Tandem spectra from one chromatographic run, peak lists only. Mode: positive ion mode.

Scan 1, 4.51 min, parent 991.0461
136.0770,432 | 169.1343,831 | 183.1474,613 | 197.1281,940 | 205.1184,846 | 230.1141,480 | 252.1071,483 | 280.1649,999 | 282.1813,462 | 298.1743,659 | 325.1859,698 | 396.2249,546 | 426.2366,725 | 448.2281,669 | 495.2943,412 | 509.3074,484 | 572.3304,592 | 608.3764,887 | 721.4622,540 | 729.4016,724 | 862.4783,873 | 863.4769,449

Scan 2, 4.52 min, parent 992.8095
136.0764,387 | 169.1334,798 | 183.1488,428 | 197.1292,999 | 205.1170,680 | 211.1442,494 | 252.1091,444 | 280.1667,726 | 298.1771,596 | 325.1867,571 | 396.2207,463 | 415.2558,363 | 424.2529,395 | 426.2336,573 | 448.2297,388 | 495.2894,414 | 572.3312,384 | 608.3732,614 | 721.4586,536 | 729.4057,548 | 735.4785,347 | 862.4772,497

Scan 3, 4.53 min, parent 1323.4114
110.0694,148 | 169.1364,130 | 197.1286,180 | 274.0935,137 | 292.1001,116 | 296.1945,160 | 325.1869,157 | 326.1812,110 | 354.1731,106 | 424.2526,356 | 495.2906,215 | 496.2983,100 | 509.3062,231 | 608.3818,131 | 609.3737,103 | 721.4548,208 | 862.4919,193 | 863.4830,186 | 1147.6473,115 | 1199.6801,124 | 1319.7559,127 | 1323.4016,999

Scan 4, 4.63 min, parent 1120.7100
169.0970,304 | 183.1490,326 | 211.1435,571 | 226.1187,999 | 227.1057,203 | 245.1266,243 | 268.1655,483 | 318.1475,264 | 340.1618,396 | 344.1945,259 | 367.2318,279 | 410.2402,444 | 437.2163,186 | 453.2461,314 | 465.2139,250 | 473.2403,323 | 480.3182,226 | 566.3306,344 | 578.2968,226 | 889.5456,179 | 1037.5522,207 | 1038.0497,199

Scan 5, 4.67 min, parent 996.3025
136.0762,376 | 169.0976,372 | 183.1496,939 | 198.1224,409 | 211.1450,748 | 217.1359,318 | 226.1191,999 | 245.1281,344 | 268.1636,636 | 282.1819,301 | 318.1454,262 | 324.2300,248 | 340.1620,574 | 367.2346,404 | 410.2412,630 | 453.2426,270 | 473.2354,348 | 480.3146,322 | 566.3351,306 | 578.2903,321 | 578.3229,276 | 924.9874,256

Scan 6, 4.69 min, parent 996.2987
101.0732,172 | 169.0943,179 | 183.1494,449 | 198.1216,217 | 211.1476,346 | 217.1342,242 | 226.1204,999 | 227.1196,172 | 248.1597,189 | 268.1662,187 | 282.1806,174 | 318.1446,194 | 340.1631,234 | 367.2294,189 | 410.2401,282 | 437.2169,180 | 465.2140,177 | 473.2343,369 | 480.3198,184 | 578.3033,216 | 776.4662,201 | 889.5377,196

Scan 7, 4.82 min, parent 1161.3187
169.0971,294 | 183.1497,507 | 198.1245,255 | 211.1454,582 | 226.1187,999 | 245.1289,417 | 268.1677,356 | 315.2013,259 | 318.1449,257 | 340.1617,344 | 367.2341,250 | 410.2399,490 | 437.2175,259 | 453.2436,311 | 465.2133,238 | 473.2399,383 | 566.3317,346 | 578.2983,233 | 619.8212,365 | 620.3259,306 | 776.4721,245 | 889.5499,237

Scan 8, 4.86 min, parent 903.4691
110.0723,146 | 115.0872,273 | 136.0774,243 | 183.1490,396 | 198.1257,346 | 211.1438,458 | 217.1337,271 | 226.1195,999 | 226.1547,169 | 227.0986,163 | 244.1635,273 | 245.1310,165 | 315.2064,196 | 318.1472,196 | 324.2269,161 | 340.1654,151 | 344.2006,142 | 410.2449,208 | 453.2391,137 | 473.2503,178 | 550.2944,153 | 578.2964,169

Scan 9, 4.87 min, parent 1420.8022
183.1492,286 | 211.1432,99 | 211.1775,542 | 226.1175,114 | 239.1746,999 | 240.1755,153 | 336.2298,572 | 340.1840,126 | 354.1794,246 | 421.3155,94 | 426.2295,99 | 449.3123,213 | 450.3132,101 | 453.2467,114 | 459.2341,82 | 507.2946,86 | 552.3159,211 | 785.4376,93 | 1143.6404,112 | 1360.9965,93 | 1361.5090,100 | 1420.7942,98

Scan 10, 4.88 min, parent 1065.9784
169.0983,360 | 211.1442,508 | 217.1335,357 | 226.1183,999 | 244.1665,268 | 245.1283,396 | 268.1660,349 | 282.1764,301 | 318.1444,270 | 324.2292,245 | 340.1621,319 | 344.1956,302 | 367.2325,300 | 410.2374,531 | 453.2447,351 | 465.2160,268 | 473.2363,380 | 578.3154,331 | 584.3080,376 | 584.8115,281 | 889.5651,251 | 942.4908,257

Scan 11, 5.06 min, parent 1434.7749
84.0798,174 | 115.0864,222 | 129.1009,317 | 136.0752,180 | 183.1505,351 | 201.1223,190 | 211.1427,304 | 226.1179,999 | 323.1707,236 | 327.1609,215 | 410.2365,268 | 436.2530,377 | 453.2451,236 | 470.2392,196 | 511.2878,359 | 1143.6348,225 | 1190.6716,212 | 1407.5826,183 | 1407.8431,194 | 1407.9895,201 | 1419.0682,241 | 1420.7798,172

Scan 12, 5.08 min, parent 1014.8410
183.1491,513 | 198.1251,247 | 211.1448,543 | 226.1187,999 | 227.1217,224 | 245.1272,157 | 260.1059,157 | 323.1712,208 | 339.2010,132 | 341.1818,198 | 388.1629,124 | 436.2550,288 | 453.2437,140 | 470.2383,127 | 484.7901,153 | 507.2267,186 | 511.2869,203 | 598.2991,150 | 624.3735,174 | 640.3830,161 | 640.8788,135 | 753.4490,132

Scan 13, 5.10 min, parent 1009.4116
115.0876,97 | 169.1365,103 | 183.1501,337 | 198.1231,186 | 211.1442,331 | 217.1321,95 | 226.1182,999 | 227.1030,92 | 227.1210,105 | 245.1297,99 | 323.1707,235 | 327.1631,102 | 339.2007,130 | 341.1809,160 | 342.1852,99 | 410.2379,95 | 436.2534,155 | 470.2450,116 | 507.2209,104 | 511.2857,127 | 640.3773,120 | 946.5291,103

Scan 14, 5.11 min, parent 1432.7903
110.0733,152 | 183.1479,579 | 198.1221,178 | 211.1428,289 | 217.1337,132 | 226.1183,999 | 323.1758,204 | 408.2634,227 | 410.2418,181 | 436.2520,407 | 460.2213,184 | 470.2420,190 | 507.2107,151 | 511.2846,190 | 598.3052,158 | 624.3541,137 | 640.3745,158 | 753.4429,144 | 893.9711,148 | 1408.4607,131 | 1418.8970,145 | 1430.6895,160

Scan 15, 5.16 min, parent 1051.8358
155.1196,188 | 169.1329,244 | 183.1476,430 | 197.1283,282 | 198.1241,193 | 203.1216,414 | 211.1427,590 | 226.1182,999 | 226.1542,193 | 298.1793,159 | 309.1532,158 | 323.1706,301 | 327.1653,167 | 339.1987,198 | 354.1759,266 | 436.2523,397 | 453.2464,167 | 507.2218,164 | 511.2854,202 | 598.3002,218 | 624.3682,243 | 836.5186,189

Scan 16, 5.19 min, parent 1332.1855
157.0965,215 | 183.1488,445 | 211.1451,214 | 226.1190,999 | 226.1510,178 | 268.1319,577 | 286.1413,414 | 323.1719,437 | 327.1658,188 | 354.1792,165 | 371.2311,278 | 381.2119,624 | 399.2253,607 | 436.2540,517 | 437.2573,177 | 440.2502,181 | 507.2292,184 | 511.2872,351 | 598.3033,278 | 624.3696,281 | 1060.9403,194 | 1143.6438,223

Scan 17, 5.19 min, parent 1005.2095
110.0726,267 | 169.1329,237 | 183.1496,629 | 184.1514,200 | 185.0920,196 | 197.1301,244 | 198.1243,416 | 211.1428,877 | 226.1185,999 | 226.1536,200 | 268.1266,605 | 286.1386,263 | 309.1544,193 | 323.1725,415 | 327.1634,249 | 354.1801,438 | 371.2267,198 | 381.2148,303 | 436.2556,252 | 453.2449,216 | 511.2857,294 | 624.3700,236

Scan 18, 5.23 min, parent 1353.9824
183.1494,738 | 211.1435,586 | 226.1190,999 | 240.1749,352 | 244.1697,508 | 268.1659,387 | 282.1816,357 | 340.1595,377 | 367.2381,691 | 410.2445,679 | 453.2418,468 | 473.2385,638 | 480.3162,412 | 566.3314,619 | 578.2957,693 | 636.2969,420 | 677.3885,343 | 848.3854,380 | 1167.5942,431 | 1171.6107,663 | 1172.6198,370 | 1334.6794,387

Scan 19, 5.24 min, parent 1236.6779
198.1249,183 | 211.1416,107 | 226.1188,999 | 227.1196,99 | 268.1297,136 | 286.1434,145 | 323.1706,234 | 341.1820,867 | 342.1882,137 | 381.2134,219 | 399.2256,220 | 436.2553,227 | 511.2888,120 | 533.3088,103 | 598.2998,102 | 624.3688,192 | 887.4786,171 | 905.4811,196 | 906.4857,110 | 946.5341,120 | 1059.6238,173 | 1060.6178,121

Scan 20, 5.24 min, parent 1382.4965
183.1490,328 | 226.1187,781 | 244.1665,268 | 268.1638,507 | 367.2342,325 | 410.2414,613 | 453.2448,337 | 473.2388,286 | 480.3120,397 | 566.3259,408 | 578.2911,497 | 682.3602,280 | 736.3652,460 | 737.3717,293 | 776.4631,367 | 975.5588,296 | 1167.6055,486 | 1284.6859,316 | 1285.7048,327 | 1363.7246,999 | 1364.7356,740 | 1365.7347,386

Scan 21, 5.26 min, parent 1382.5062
183.1487,343 | 211.1450,408 | 226.1184,522 | 244.1649,393 | 268.1670,543 | 367.2299,473 | 410.2407,627 | 453.2462,409 | 465.2177,335 | 473.2422,405 | 480.3153,347 | 566.3301,498 | 578.2991,468 | 584.3020,399 | 736.3594,404 | 776.4680,378 | 1167.6031,350 | 1284.6903,365 | 1285.6949,378 | 1363.7222,999 | 1364.7300,668 | 1365.7280,415

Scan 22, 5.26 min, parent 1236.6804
183.1489,117 | 198.1225,150 | 211.1443,189 | 226.1179,999 | 268.1280,186 | 286.1371,166 | 323.1686,203 | 324.1721,149 | 339.2018,114 | 341.1808,782 | 342.1823,204 | 381.2132,150 | 399.2195,234 | 436.2551,351 | 437.2585,112 | 511.2821,216 | 806.4166,131 | 887.4655,165 | 888.4824,150 | 905.4841,183 | 947.5335,113 | 1059.6050,163

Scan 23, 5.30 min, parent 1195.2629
183.1492,412 | 211.1449,334 | 226.1177,999 | 268.1289,634 | 286.1380,472 | 309.1548,196 | 323.1749,347 | 327.1693,248 | 371.2334,185 | 381.2132,286 | 399.2256,444 | 436.2514,726 | 440.2444,212 | 453.2456,251 | 507.2281,199 | 511.2776,252 | 598.2969,174 | 624.3694,301 | 1059.6266,261 | 1060.6169,174 | 1143.6453,346 | 1144.6572,206

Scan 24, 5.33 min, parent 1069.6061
86.0965,153 | 169.1001,138 | 169.1316,255 | 183.1492,465 | 198.1249,238 | 211.1455,312 | 212.1455,133 | 226.1176,999 | 268.1665,136 | 323.1717,432 | 327.1649,220 | 339.2027,148 | 354.1769,222 | 436.2553,313 | 437.2641,157 | 453.2423,179 | 533.3113,185 | 598.2983,171 | 624.3755,288 | 625.3766,140 | 729.4238,156 | 946.5505,145

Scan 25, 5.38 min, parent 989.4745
110.0697,148 | 159.1096,149 | 169.1349,216 | 183.1502,516 | 197.1319,179 | 211.1442,438 | 226.1182,999 | 295.1801,138 | 323.1701,364 | 327.1645,161 | 339.2030,150 | 354.1759,207 | 396.2169,183 | 408.2676,141 | 436.2516,261 | 440.2503,131 | 453.2423,164 | 470.2494,160 | 507.2257,135 | 624.3719,349 | 640.3818,254 | 946.5339,133

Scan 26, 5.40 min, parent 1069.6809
115.0863,136 | 169.1372,220 | 183.1495,535 | 197.1261,163 | 205.1204,130 | 211.1447,433 | 217.1313,131 | 226.1192,999 | 309.1575,158 | 323.1721,250 | 327.1654,254 | 339.2035,198 | 340.1613,123 | 354.1745,229 | 436.2523,206 | 470.2435,194 | 533.3130,132 | 598.2983,283 | 624.3715,223 | 641.3795,144 | 862.4822,134 | 947.5461,150

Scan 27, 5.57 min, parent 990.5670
183.1519,482 | 198.1254,121 | 211.1480,352 | 217.1403,124 | 226.1185,999 | 227.1233,148 | 323.1716,384 | 327.1682,160 | 339.2054,206 | 356.1942,125 | 367.2398,119 | 396.2294,122 | 436.2669,153 | 448.2247,177 | 470.2484,212 | 508.2406,129 | 511.2881,227 | 519.2723,121 | 555.2980,130 | 845.4255,127 | 955.5351,121 | 956.2856,131

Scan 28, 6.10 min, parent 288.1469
91.0665,54 | 111.0449,59 | 122.0823,69 | 125.0916,52 | 165.0031,52 | 165.0410,57 | 167.1420,47 | 174.9907,56 | 185.1164,47 | 197.0767,60 | 200.1369,54 | 211.1001,154 | 215.0583,55 | 229.1095,193 | 235.0146,49 | 247.1206,412 | 248.1237,69 | 265.1318,999 | 266.1314,231 | 270.0674,51 | 283.1479,55 | 288.1426,48

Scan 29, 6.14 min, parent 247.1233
116.9973,273 | 124.0875,283 | 124.9903,342 | 133.0176,258 | 137.0125,349 | 167.0389,327 | 171.0751,280 | 174.0075,261 | 194.0340,258 | 222.0747,314 | 228.2241,248 | 229.1116,999 | 230.1118,361 | 247.1202,638

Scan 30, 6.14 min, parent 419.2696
133.1007,76 | 133.9699,75 | 172.9779,68 | 179.9966,68 | 190.0001,65 | 196.9521,97 | 205.0077,57 | 211.1013,84 | 212.1123,62 | 217.9609,80 | 229.1158,217 | 230.1133,80 | 247.1237,660 | 248.1284,149 | 265.0950,64 | 265.1338,999 | 266.1368,276 | 283.1407,216 | 320.9809,58 | 359.2587,84 | 395.0681,68 | 399.0789,58

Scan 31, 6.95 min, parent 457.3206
239.1322,138 | 257.1430,285 | 258.1464,45 | 275.1531,999 | 276.1565,154 | 277.1868,46 | 293.1647,515 | 294.1680,101 | 311.1735,78

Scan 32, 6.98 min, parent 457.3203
239.1300,78 | 257.1421,245 | 258.1451,51 | 275.1538,999 | 276.1574,103 | 277.1544,28 | 277.1880,47 | 293.1660,394 | 294.1676,35 | 311.1709,107

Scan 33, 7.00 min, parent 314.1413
95.0879,52 | 105.0347,199 | 114.9665,48 | 116.9983,49 | 136.9679,52 | 149.0617,266 | 184.8441,57 | 189.0068,56 | 239.1283,149 | 253.0869,54 | 257.1453,128 | 261.1348,53 | 271.0996,89 | 273.1161,54 | 275.1509,999 | 276.1573,136 | 280.1610,67 | 291.1211,91 | 293.1621,351 | 294.1686,65 | 308.1329,63 | 311.1794,51

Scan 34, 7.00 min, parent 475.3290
98.9880,37 | 189.0058,35 | 190.1534,35 | 239.1327,101 | 241.1708,49 | 257.1424,291 | 258.1505,53 | 275.1535,999 | 276.1540,156 | 277.1622,51 | 279.1510,40 | 293.1637,701 | 294.1619,101 | 309.1701,41 | 311.1724,123 | 338.9061,36 | 355.1719,50 | 355.8643,35 | 370.0539,45 | 386.9607,42 | 439.3151,35 | 457.3146,61

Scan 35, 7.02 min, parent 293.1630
105.0102,42 | 114.9779,41 | 127.0070,37 | 129.0654,39 | 131.0745,42 | 136.1241,43 | 137.0927,38 | 157.9763,38 | 185.0861,44 | 205.0172,38 | 219.1671,41 | 237.0942,38 | 239.1328,304 | 240.1350,141 | 253.0022,56 | 257.1448,372 | 258.1442,91 | 275.1522,999 | 276.1559,192 | 276.2379,42 | 293.1650,634

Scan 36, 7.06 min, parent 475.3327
114.0979,42 | 175.0216,42 | 190.9751,49 | 217.0453,48 | 228.9518,52 | 239.1325,165 | 241.0245,44 | 257.1393,91 | 271.1213,48 | 275.1533,999 | 276.1559,185 | 277.1577,51 | 279.0372,45 | 284.0834,41 | 293.1650,382 | 294.1741,43 | 300.9345,46 | 307.1107,52 | 311.1771,195 | 313.2068,51 | 346.8716,40 | 380.0767,53

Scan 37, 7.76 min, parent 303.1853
118.0665,43 | 126.1003,36 | 128.9888,66 | 132.0470,42 | 151.0063,56 | 165.0134,55 | 184.0757,42 | 192.0322,38 | 206.0807,33 | 216.0987,36 | 216.1519,38 | 227.0378,38 | 227.1448,40 | 267.1631,213 | 268.1647,106 | 281.1452,37 | 284.9618,34 | 285.1758,318 | 285.2306,43 | 286.1724,40 | 287.2064,40 | 303.1856,999

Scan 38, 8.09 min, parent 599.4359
319.1966,214 | 320.1949,65 | 321.2268,32 | 337.2058,999 | 338.2095,206 | 339.2427,31 | 355.2176,188

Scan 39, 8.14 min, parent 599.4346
140.0706,24 | 158.9673,24 | 171.0987,28 | 181.0600,25 | 267.1884,24 | 310.0223,25 | 319.1965,374 | 320.2011,46 | 321.2296,33 | 322.2416,27 | 337.2060,999 | 338.2103,228 | 338.3900,25 | 339.2021,35 | 339.2223,41 | 341.1948,32 | 355.2185,268 | 356.2205,119 | 433.0215,24 | 506.3584,24 | 511.1540,30 | 580.2287,23

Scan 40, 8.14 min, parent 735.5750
154.9801,23 | 177.0212,24 | 184.0737,999 | 185.0766,82 | 200.0605,27 | 209.0742,27 | 250.0994,27 | 285.0274,32 | 301.0764,27 | 333.8256,27 | 337.1674,38 | 339.2162,39 | 360.9489,23 | 379.1553,27 | 379.2839,677 | 380.2857,132 | 422.3172,30 | 424.3088,27 | 429.3355,23 | 435.3559,23 | 549.7851,27 | 697.4609,34

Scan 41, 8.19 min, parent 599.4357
125.1016,24 | 159.0336,28 | 205.1078,29 | 280.9875,26 | 283.2036,27 | 293.0709,24 | 303.9725,25 | 319.0754,27 | 319.1999,240 | 321.2223,25 | 336.9632,26 | 337.2043,999 | 338.2097,132 | 339.1985,30 | 339.2304,23 | 346.1391,33 | 355.2184,270 | 356.2162,39 | 413.1264,29 | 420.8094,22 | 507.3817,22 | 516.7339,21

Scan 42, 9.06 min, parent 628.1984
167.0540,132 | 223.0656,366 | 224.0639,167 | 225.0460,303 | 267.0020,92 | 281.0487,117 | 285.0094,533 | 286.0117,165 | 287.0073,91 | 299.0639,516 | 300.0698,109 | 301.0632,78 | 303.0246,201 | 341.0248,75 | 355.0718,999 | 356.0744,314 | 357.0704,157 | 359.0275,213 | 371.1024,185 | 373.0836,136 | 374.0825,85 | 429.0898,89

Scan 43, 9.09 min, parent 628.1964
155.1093,97 | 167.0618,177 | 223.0653,384 | 224.0620,200 | 225.0452,257 | 267.0030,180 | 281.0523,148 | 285.0142,461 | 286.0122,142 | 287.0115,104 | 299.0654,664 | 300.0636,180 | 301.0565,135 | 303.0247,163 | 341.0209,112 | 355.0734,999 | 356.0733,552 | 357.0717,222 | 359.0311,448 | 371.1096,215 | 372.1085,165 | 373.0920,146

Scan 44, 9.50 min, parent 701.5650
184.0725,999 | 185.0772,97 | 223.0611,80 | 251.2595,81 | 262.2551,195 | 263.2551,48 | 281.2672,47 | 313.2712,154 | 314.2744,94 | 339.2944,297 | 340.3000,53 | 341.3170,48 | 365.1097,65 | 501.3616,47 | 516.4642,46 | 563.5118,45 | 685.3409,42 | 698.4487,412 | 698.9526,192 | 699.4624,157 | 699.9538,91 | 701.5710,44

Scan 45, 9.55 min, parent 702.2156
167.0562,104 | 184.0746,918 | 223.0651,517 | 225.0463,204 | 281.0527,100 | 285.0109,414 | 297.0844,88 | 299.0637,643 | 300.0657,88 | 303.0230,177 | 339.2917,207 | 341.0221,242 | 355.0710,999 | 356.0773,186 | 357.0662,238 | 359.0320,473 | 360.0311,182 | 361.0277,101 | 371.1056,136 | 372.1037,119 | 373.0820,130 | 429.0885,269

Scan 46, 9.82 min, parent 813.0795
115.0763,63 | 117.0924,127 | 157.1236,56 | 158.1277,58 | 175.1304,171 | 184.0738,999 | 251.1951,60 | 331.2277,85 | 389.2677,94 | 447.2947,188 | 448.2933,63 | 505.3377,140 | 563.3901,99 | 564.3931,65 | 621.4209,81 | 622.4365,57 | 679.4672,142 | 680.4688,175 | 737.5077,125 | 738.5107,96 | 795.5432,86 | 796.5573,59

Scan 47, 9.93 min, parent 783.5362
87.0482,44 | 99.0800,22 | 115.0779,43 | 157.1237,60 | 184.0745,999 | 203.1279,27 | 233.1759,32 | 279.1762,20 | 319.2100,21 | 359.2026,23 | 417.2432,34 | 475.2846,43 | 591.3702,25 | 592.3702,22 | 649.4203,38 | 707.4641,40 | 762.5010,22 | 766.5023,27

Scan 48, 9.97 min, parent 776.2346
167.0540,106 | 184.0749,89 | 223.0664,368 | 225.0476,126 | 267.0004,66 | 281.0517,104 | 285.0100,218 | 299.0629,414 | 300.0613,155 | 341.0236,73 | 342.0183,57 | 355.0724,999 | 356.0735,356 | 357.0694,151 | 359.0295,478 | 360.0349,114 | 361.0323,95 | 371.1036,298 | 372.1070,64 | 373.0901,110 | 429.0950,156 | 430.0874,112

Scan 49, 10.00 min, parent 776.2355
167.0547,176 | 223.0633,255 | 224.0638,93 | 225.0438,144 | 267.0028,93 | 281.0540,101 | 285.0165,178 | 297.0845,118 | 299.0653,558 | 300.0670,143 | 355.0727,999 | 356.0724,214 | 357.0681,267 | 359.0307,317 | 360.0334,237 | 361.0263,68 | 371.1033,221 | 372.1041,94 | 373.0955,155 | 374.0807,86 | 415.0478,70 | 429.0916,140

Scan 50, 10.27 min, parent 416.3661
123.0787,39 | 137.0611,56 | 137.0946,25 | 144.0676,23 | 150.0681,257 | 151.0764,999 | 151.9836,28 | 152.0795,98 | 153.0878,26 | 163.0741,48 | 163.1082,66 | 164.0843,31 | 165.0941,42 | 166.1664,25 | 177.0903,31 | 177.1265,38 | 191.1053,212 | 192.1111,75 | 205.1228,77 | 267.1032,27 | 373.3087,49 | 416.3631,262

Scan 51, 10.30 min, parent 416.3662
100.0763,21 | 122.0712,34 | 124.0808,54 | 135.0975,23 | 138.0661,25 | 149.0956,50 | 150.0699,137 | 151.0762,999 | 152.0813,250 | 153.0872,40 | 162.0674,23 | 163.0793,64 | 164.0891,27 | 176.0852,41 | 177.0931,72 | 184.0758,28 | 191.1069,285 | 192.1086,38 | 192.9797,23 | 237.9977,24 | 309.2775,23 | 416.3650,330

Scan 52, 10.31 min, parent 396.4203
144.1330,54 | 147.0135,67 | 174.9940,56 | 181.0542,72 | 350.2073,63 | 356.1289,69 | 394.3511,191 | 396.4228,999

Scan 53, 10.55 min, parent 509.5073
82.9913,87 | 226.2163,171 | 253.2865,77 | 254.2478,795 | 255.2511,155 | 264.2815,77 | 271.2717,118 | 279.0615,71 | 280.8668,105 | 281.3009,74 | 282.2798,999 | 283.2856,164 | 283.8044,79 | 284.2902,97 | 299.3062,170 | 310.3121,95 | 312.9752,79 | 318.7936,109 | 336.8029,71 | 355.8279,77 | 363.7897,119 | 426.7977,210

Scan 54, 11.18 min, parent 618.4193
117.0859,268 | 157.0961,406 | 209.1237,261 | 241.2144,444 | 248.2230,298 | 292.2540,264 | 353.9543,342 | 393.9734,911 | 413.9973,291 | 455.9897,650 | 540.0100,999 | 558.0305,596 | 574.4162,413 | 575.9930,281

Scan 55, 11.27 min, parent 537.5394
281.2975,129 | 282.2817,999 | 282.3319,22 | 283.2819,185 | 284.2852,33 | 299.3074,144 | 310.3130,36

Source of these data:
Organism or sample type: Homo sapiens
Instrument: maXis
Run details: method: positive ESI, C18 RP-UPLC, maXis Impact, 10 uL injection; extract: methanol-water (4:1); clinical group: healthy; material: breast milk
Tags: breast milk, GNPS, SEED CMI
